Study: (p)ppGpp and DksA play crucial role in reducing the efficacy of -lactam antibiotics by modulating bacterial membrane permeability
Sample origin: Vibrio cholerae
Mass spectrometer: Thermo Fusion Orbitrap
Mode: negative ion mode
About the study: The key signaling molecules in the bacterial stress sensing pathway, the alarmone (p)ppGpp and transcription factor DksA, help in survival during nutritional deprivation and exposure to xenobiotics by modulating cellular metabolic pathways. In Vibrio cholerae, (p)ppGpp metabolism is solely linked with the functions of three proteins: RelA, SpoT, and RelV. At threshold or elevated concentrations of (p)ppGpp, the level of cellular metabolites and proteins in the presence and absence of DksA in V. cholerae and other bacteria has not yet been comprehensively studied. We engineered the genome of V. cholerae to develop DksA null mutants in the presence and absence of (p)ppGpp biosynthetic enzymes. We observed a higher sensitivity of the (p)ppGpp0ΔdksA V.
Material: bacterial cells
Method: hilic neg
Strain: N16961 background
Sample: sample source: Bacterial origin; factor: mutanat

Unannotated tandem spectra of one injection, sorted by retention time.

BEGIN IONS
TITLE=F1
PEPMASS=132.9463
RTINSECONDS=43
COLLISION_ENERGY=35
59.013 100
62.093 30
98.042 25
99.900 23
END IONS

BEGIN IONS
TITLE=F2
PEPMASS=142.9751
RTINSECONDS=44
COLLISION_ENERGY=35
59.014 100
END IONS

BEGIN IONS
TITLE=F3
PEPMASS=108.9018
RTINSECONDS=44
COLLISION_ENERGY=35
52.969 85
79.898 100
82.030 94
83.061 100
END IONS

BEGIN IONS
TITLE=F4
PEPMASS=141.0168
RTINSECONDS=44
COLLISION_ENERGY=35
59.014 100
END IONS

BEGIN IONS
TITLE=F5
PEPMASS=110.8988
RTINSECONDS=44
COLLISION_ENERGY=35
69.051 99
74.089 79
75.990 100
106.886 90
END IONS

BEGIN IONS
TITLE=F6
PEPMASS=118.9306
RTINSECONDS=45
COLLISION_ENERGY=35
59.014 100
END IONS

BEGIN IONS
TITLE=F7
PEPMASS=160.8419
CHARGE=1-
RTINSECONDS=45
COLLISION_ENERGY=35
54.003 13
59.013 26
60.017 17
125.120 15
140.840 14
160.841 100
END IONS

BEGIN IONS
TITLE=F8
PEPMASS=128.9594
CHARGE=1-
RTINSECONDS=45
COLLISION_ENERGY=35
59.783 100
62.481 86
63.254 83
65.573 79
72.926 80
73.567 90
81.757 84
84.573 83
88.701 100
92.759 90
END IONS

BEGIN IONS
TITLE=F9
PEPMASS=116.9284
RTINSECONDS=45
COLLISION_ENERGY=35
51.013 10
59.013 43
80.090 10
99.925 100
116.928 72
END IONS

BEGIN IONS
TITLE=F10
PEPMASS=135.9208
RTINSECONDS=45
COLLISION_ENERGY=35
50.997 15
60.966 16
61.988 100
92.046 16
END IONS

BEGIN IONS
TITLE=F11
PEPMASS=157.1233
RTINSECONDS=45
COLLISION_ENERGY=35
59.014 100
END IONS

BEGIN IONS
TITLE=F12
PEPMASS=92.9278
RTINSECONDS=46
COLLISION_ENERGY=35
58.672 72
59.013 100
65.014 95
81.312 79
87.169 80
END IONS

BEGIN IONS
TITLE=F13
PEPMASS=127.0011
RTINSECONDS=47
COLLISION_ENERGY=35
59.014 100
63.971 7
64.048 8
73.874 7
82.983 8
97.994 7
END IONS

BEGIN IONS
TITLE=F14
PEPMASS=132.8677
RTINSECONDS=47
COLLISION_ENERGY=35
59.014 100
60.913 20
93.086 15
96.036 16
132.867 30
END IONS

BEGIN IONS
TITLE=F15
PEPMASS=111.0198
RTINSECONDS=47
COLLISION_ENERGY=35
51.179 93
51.912 79
65.005 89
94.607 94
95.583 100
END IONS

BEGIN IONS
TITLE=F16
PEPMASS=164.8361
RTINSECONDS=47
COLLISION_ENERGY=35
121.029 80
149.999 70
151.106 55
157.170 58
164.835 100
END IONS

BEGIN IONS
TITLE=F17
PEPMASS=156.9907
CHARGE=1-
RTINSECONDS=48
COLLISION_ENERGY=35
59.014 100
END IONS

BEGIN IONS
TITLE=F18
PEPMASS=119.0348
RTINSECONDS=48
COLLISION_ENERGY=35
59.014 100
END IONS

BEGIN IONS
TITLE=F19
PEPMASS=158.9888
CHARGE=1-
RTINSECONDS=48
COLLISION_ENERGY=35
59.014 100
60.017 3
61.018 5
END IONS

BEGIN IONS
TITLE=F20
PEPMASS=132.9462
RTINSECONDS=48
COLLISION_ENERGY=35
59.013 100
85.119 25
96.874 23
END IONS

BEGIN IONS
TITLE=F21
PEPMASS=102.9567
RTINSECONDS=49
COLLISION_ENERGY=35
54.951 100
63.320 93
69.387 95
95.985 95
END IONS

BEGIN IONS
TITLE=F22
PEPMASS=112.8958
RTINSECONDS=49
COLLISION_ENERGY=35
58.023 86
68.995 100
84.890 81
98.063 71
END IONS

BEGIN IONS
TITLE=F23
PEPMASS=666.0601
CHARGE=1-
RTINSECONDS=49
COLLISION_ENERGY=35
184.040 9
193.066 2
221.060 4
248.047 1
249.055 3
359.000 4
486.031 1
620.066 3
636.060 2
666.059 100
END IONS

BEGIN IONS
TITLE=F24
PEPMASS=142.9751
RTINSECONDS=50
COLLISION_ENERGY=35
59.014 100
END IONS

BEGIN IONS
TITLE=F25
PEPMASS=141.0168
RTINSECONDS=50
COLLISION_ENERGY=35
59.014 100
END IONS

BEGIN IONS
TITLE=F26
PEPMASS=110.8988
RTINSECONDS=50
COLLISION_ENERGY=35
51.793 100
57.650 86
58.323 95
62.011 96
63.583 83
88.681 99
END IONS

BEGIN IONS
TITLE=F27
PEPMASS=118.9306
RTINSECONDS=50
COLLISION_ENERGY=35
59.014 100
END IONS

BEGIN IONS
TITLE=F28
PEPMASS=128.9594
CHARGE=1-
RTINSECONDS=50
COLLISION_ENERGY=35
52.059 81
55.150 91
55.959 93
72.787 97
75.916 100
78.268 94
79.441 85
83.508 83
99.710 99
104.631 83
END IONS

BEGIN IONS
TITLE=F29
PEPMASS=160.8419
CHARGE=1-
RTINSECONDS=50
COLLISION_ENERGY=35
57.940 11
59.013 23
102.052 12
116.928 20
150.147 13
160.841 100
END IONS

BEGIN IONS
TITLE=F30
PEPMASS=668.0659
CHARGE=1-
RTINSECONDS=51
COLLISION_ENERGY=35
184.040 6
185.043 3
221.060 2
223.066 1
249.054 2
250.058 2
360.002 1
622.070 3
638.064 1
668.062 100
END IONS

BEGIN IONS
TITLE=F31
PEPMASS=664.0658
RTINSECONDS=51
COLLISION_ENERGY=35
184.040 7
221.060 4
293.177 2
339.200 3
357.005 6
384.905 2
473.284 3
531.141 2
618.071 3
664.064 100
END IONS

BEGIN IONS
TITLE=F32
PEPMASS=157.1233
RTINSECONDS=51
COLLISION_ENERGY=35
59.014 100
END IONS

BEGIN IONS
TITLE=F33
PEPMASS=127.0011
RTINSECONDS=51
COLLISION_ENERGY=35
51.325 9
54.168 7
57.153 9
59.014 100
66.323 8
67.533 9
69.824 8
74.012 8
82.045 8
120.712 8
END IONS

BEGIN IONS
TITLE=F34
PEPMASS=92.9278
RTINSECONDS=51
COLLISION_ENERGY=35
50.987 42
59.013 70
65.014 100
83.893 46
END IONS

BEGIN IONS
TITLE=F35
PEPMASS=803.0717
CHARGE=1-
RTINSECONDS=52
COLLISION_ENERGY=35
253.216 49
255.233 52
265.147 55
281.249 66
325.185 44
339.200 100
394.473 38
489.055 37
663.753 41
803.071 89
END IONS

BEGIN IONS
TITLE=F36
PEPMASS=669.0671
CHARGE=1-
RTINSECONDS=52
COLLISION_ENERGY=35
78.959 6
194.988 22
267.115 14
325.184 11
326.187 7
339.198 8
340.202 9
401.155 100
570.025 5
669.064 55
END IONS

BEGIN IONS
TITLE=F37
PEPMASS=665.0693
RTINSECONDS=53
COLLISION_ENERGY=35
183.012 7
184.040 5
325.184 87
339.199 100
665.066 4
END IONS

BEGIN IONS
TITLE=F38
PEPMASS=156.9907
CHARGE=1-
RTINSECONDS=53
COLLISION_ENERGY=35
59.014 100
END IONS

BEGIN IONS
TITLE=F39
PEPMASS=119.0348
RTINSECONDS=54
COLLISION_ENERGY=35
59.014 100
END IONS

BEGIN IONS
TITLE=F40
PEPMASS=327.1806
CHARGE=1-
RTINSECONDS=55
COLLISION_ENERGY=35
183.012 12
184.015 15
185.008 48
185.016 8
186.016 8
199.023 3
327.180 100
END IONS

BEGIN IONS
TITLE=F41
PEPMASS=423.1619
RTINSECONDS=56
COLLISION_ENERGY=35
80.965 11
82.960 7
183.012 15
325.184 100
326.187 10
339.199 25
END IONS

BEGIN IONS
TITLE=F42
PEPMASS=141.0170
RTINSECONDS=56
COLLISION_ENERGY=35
59.014 100
END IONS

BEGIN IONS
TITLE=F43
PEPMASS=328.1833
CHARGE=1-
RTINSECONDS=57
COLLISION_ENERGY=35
88.104 4
184.015 6
185.007 32
185.016 7
186.011 19
197.963 4
208.813 4
215.857 4
319.311 4
328.182 100
END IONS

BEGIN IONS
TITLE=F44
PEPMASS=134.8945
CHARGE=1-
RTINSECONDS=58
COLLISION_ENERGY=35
53.031 28
55.931 24
99.925 37
107.050 34
134.894 100
END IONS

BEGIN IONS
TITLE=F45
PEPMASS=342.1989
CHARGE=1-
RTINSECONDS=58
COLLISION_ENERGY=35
96.002 7
184.015 6
185.007 27
185.016 9
186.010 10
206.202 8
227.864 7
230.967 7
334.279 10
342.199 100
END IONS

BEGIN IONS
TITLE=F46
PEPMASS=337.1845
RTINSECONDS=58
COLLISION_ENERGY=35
59.013 5
79.957 4
96.960 51
149.990 5
150.008 5
183.012 6
237.221 6
275.274 6
293.285 100
337.184 75
END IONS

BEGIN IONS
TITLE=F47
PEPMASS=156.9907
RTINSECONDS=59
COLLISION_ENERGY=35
59.014 100
END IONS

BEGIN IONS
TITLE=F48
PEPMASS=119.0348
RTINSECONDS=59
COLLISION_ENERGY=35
59.014 100
END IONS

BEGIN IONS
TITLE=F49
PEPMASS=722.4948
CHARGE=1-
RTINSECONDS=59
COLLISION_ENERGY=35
78.959 10
152.995 20
171.006 5
253.217 84
254.220 100
255.222 26
255.233 54
256.237 56
257.239 20
722.496 96
END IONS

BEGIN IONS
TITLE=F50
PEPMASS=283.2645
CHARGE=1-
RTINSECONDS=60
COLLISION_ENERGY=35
283.264 100
END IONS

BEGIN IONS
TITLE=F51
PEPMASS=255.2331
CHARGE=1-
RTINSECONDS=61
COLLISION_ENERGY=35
255.233 100
END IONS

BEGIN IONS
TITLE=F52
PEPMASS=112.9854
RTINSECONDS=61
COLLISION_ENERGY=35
68.995 100
END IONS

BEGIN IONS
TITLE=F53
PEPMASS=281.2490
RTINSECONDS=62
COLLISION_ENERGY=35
281.248 100
END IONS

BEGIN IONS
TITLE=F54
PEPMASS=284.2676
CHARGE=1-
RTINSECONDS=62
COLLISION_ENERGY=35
283.264 15
284.267 100
END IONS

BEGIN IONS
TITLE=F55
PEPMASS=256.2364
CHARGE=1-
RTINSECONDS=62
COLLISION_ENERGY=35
255.233 9
256.236 100
END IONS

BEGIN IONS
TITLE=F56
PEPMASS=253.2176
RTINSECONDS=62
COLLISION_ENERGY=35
253.217 100
END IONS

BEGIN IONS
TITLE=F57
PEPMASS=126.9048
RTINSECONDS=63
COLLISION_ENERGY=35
55.018 1
59.014 5
63.962 2
79.957 37
80.965 14
126.905 100
END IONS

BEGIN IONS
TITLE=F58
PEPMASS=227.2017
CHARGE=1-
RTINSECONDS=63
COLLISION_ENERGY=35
227.201 100
END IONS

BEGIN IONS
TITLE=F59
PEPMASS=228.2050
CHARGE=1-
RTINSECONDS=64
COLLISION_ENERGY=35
227.201 11
228.205 100
END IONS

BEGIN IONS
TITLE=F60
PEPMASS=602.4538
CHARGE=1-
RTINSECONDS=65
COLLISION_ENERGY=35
227.201 28
374.244 100
375.248 6
END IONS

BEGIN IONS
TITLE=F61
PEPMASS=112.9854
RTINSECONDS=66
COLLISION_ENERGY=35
68.995 100
END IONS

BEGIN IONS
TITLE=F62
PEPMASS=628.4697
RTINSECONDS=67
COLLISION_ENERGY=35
253.217 34
374.244 100
375.248 7
END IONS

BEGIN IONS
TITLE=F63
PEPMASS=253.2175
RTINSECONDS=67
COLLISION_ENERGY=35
253.217 100
END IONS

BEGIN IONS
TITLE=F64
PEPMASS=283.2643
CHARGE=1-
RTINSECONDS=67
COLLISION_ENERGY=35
59.013 1
283.264 100
END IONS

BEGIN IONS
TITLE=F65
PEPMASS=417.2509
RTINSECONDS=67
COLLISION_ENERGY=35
59.014 100
374.244 59
375.248 6
END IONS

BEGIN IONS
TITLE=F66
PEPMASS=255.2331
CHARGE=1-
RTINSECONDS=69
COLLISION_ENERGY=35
59.013 6
255.233 100
END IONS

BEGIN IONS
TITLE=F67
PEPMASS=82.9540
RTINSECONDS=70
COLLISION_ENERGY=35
51.180 2
53.157 2
55.335 2
63.870 2
66.959 31
82.954 100
END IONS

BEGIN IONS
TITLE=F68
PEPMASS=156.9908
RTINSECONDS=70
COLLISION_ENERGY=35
59.014 100
END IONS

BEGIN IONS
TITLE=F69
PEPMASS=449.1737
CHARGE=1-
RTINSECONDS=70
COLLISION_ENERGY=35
59.013 18
61.988 100
105.946 10
115.864 10
132.851 10
158.106 9
257.963 10
262.874 11
336.352 11
388.261 12
END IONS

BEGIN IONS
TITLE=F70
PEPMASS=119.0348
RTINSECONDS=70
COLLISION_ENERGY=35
59.014 100
END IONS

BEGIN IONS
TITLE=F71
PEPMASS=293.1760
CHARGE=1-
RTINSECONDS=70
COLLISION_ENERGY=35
61.988 14
71.013 5
96.959 8
192.115 8
205.123 5
220.146 50
221.154 100
233.103 6
236.105 59
293.178 13
END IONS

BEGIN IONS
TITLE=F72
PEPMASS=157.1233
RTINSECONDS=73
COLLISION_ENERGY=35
59.014 100
END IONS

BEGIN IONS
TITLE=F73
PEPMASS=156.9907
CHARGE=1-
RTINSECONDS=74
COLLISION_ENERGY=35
59.014 100
END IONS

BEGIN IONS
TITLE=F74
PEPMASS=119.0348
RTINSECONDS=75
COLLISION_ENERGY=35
59.014 100
END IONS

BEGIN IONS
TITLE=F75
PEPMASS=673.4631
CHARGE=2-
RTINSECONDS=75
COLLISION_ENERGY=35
78.958 4
152.995 12
227.201 7
253.217 100
254.220 20
255.233 70
256.236 8
281.248 6
389.210 8
391.225 16
END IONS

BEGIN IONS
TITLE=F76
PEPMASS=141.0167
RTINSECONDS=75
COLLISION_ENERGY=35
59.014 100
END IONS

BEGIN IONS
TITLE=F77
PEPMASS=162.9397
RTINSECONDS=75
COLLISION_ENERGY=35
59.013 32
60.953 30
61.988 100
81.953 28
91.055 26
107.010 26
145.820 31
END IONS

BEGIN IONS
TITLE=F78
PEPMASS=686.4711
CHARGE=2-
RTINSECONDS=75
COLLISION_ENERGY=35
253.217 100
254.220 3
686.476 28
END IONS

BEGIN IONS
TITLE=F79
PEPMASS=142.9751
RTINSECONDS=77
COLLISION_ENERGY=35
59.013 100
79.957 3
END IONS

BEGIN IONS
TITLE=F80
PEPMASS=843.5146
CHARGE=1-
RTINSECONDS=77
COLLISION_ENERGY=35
78.958 22
79.946 8
152.995 49
174.804 10
253.216 33
255.232 100
281.249 14
391.224 24
433.890 10
645.446 53
END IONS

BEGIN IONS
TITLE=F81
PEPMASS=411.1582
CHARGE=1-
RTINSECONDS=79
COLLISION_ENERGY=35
59.013 100
67.069 27
97.929 27
214.910 31
340.402 47
351.240 47
END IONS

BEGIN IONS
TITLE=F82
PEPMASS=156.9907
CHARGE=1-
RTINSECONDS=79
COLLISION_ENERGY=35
59.014 100
END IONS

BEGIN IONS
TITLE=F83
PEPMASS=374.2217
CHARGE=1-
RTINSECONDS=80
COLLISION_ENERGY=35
59.013 17
84.057 5
123.858 6
228.966 5
232.108 18
242.259 6
289.179 7
290.185 6
317.323 5
374.220 100
END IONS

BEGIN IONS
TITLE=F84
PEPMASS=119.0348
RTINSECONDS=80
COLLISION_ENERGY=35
59.014 100
END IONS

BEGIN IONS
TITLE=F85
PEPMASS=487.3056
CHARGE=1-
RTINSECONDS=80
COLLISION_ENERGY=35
451.329 2
487.305 100
END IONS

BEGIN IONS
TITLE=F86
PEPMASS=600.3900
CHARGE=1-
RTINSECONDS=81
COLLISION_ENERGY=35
57.960 1
59.890 1
73.048 1
149.027 1
155.868 1
227.201 1
274.971 1
296.248 1
564.411 3
600.389 100
END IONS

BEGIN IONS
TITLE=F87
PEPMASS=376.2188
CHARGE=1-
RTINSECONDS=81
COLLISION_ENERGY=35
55.964 15
59.013 23
78.918 18
189.973 21
376.219 100
END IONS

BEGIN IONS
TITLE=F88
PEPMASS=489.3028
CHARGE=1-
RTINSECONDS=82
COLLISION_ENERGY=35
59.013 2
106.107 1
147.904 1
149.028 2
151.006 1
214.998 1
296.358 1
412.733 1
451.330 1
489.303 100
END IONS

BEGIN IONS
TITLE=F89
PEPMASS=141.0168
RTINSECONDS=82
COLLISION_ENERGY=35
59.014 100
END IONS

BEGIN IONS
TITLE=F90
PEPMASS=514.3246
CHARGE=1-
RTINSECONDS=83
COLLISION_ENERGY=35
61.988 100
78.959 20
134.047 8
452.331 8
453.335 3
END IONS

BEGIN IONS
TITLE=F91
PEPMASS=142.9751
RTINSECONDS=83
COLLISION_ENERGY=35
59.013 100
END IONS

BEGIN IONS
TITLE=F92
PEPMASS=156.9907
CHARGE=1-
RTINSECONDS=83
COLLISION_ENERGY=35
59.014 100
END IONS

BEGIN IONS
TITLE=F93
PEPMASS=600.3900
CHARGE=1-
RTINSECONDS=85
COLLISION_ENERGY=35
66.943 1
108.006 1
113.144 1
147.066 4
166.163 1
183.096 1
376.360 1
486.287 1
564.410 2
600.389 100
END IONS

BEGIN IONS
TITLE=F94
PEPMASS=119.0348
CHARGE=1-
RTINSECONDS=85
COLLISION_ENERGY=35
59.014 100
END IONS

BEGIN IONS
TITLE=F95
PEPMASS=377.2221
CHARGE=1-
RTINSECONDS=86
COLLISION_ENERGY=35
82.901 58
88.961 65
105.912 53
112.924 58
128.934 52
169.125 52
252.992 58
278.128 55
311.702 59
377.223 100
END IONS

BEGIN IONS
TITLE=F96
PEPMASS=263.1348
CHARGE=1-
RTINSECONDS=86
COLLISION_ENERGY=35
74.953 81
77.994 77
134.882 92
200.839 100
236.132 91
END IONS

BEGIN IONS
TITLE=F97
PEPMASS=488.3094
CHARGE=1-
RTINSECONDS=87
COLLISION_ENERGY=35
108.901 4
110.898 2
113.055 2
147.066 4
148.068 2
149.027 10
334.077 2
425.916 2
452.332 3
488.308 100
END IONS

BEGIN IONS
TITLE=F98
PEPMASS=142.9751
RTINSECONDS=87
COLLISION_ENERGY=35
59.014 100
END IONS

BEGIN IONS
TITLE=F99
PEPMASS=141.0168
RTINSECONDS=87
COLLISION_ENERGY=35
59.013 100
END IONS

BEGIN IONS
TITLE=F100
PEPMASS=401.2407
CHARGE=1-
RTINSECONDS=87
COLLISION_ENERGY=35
61.988 100
END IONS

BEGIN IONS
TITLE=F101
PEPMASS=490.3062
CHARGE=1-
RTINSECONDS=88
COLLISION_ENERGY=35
57.940 6
94.925 7
102.854 7
108.901 10
110.899 8
194.965 6
350.005 6
424.278 6
474.518 7
490.306 100
END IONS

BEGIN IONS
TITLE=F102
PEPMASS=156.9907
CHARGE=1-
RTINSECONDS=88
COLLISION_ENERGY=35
59.013 100
END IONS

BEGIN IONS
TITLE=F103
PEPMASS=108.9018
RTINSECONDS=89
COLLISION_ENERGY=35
55.398 89
57.106 100
75.829 92
92.085 90
END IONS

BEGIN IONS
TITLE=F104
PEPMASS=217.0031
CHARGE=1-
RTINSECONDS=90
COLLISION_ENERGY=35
59.013 100
118.930 5
130.006 4
174.992 25
END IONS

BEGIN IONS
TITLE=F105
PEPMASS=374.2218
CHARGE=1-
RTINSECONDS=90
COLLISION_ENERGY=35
59.013 10
87.016 5
92.928 9
108.901 16
118.930 8
130.075 6
147.066 16
148.069 6
149.027 9
374.221 100
END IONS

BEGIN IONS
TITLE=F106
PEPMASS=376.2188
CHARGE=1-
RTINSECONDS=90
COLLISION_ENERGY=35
59.047 12
86.930 14
144.883 12
208.257 12
274.809 12
376.218 100
END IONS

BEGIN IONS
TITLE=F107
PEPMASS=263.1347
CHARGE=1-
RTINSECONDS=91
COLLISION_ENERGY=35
65.911 36
108.901 100
112.896 45
124.842 34
129.915 35
149.026 34
234.053 37
END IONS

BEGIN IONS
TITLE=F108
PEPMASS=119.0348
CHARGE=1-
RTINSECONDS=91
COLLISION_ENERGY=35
59.014 100
END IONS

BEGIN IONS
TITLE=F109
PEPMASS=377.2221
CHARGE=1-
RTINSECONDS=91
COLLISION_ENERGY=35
54.923 72
94.924 82
125.905 78
180.189 71
377.222 100
END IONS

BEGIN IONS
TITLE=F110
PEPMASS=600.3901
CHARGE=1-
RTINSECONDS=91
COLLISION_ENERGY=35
92.928 6
182.229 3
183.894 4
290.952 3
298.808 4
343.305 4
515.482 4
564.413 4
590.375 4
600.389 100
END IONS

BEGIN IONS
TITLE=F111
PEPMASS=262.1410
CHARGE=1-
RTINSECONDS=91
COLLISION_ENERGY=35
56.026 100
57.972 87
110.898 93
112.896 92
END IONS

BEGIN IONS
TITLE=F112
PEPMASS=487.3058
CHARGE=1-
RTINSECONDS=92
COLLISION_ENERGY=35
108.901 4
110.898 3
113.897 1
120.160 1
164.803 1
258.764 1
308.241 1
400.128 1
451.328 2
487.305 100
END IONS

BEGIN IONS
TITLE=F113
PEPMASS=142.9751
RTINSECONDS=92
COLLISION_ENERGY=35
59.013 100
END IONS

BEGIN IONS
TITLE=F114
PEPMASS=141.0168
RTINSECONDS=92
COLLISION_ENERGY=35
59.013 100
END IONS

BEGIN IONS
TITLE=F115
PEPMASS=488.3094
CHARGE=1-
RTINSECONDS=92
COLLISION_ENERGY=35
72.034 3
108.901 9
110.898 9
153.106 4
259.087 3
285.116 3
325.861 3
350.856 3
488.308 100
END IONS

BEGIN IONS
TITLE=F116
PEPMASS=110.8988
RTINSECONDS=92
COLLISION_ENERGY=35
60.128 54
63.213 51
82.732 53
89.065 58
110.898 100
END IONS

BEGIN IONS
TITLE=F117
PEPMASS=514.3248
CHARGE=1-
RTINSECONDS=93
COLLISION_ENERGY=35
58.973 4
61.988 100
78.959 5
126.904 5
212.001 4
END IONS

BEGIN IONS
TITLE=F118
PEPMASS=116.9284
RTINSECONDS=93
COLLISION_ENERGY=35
59.013 23
62.936 6
99.925 100
116.928 70
END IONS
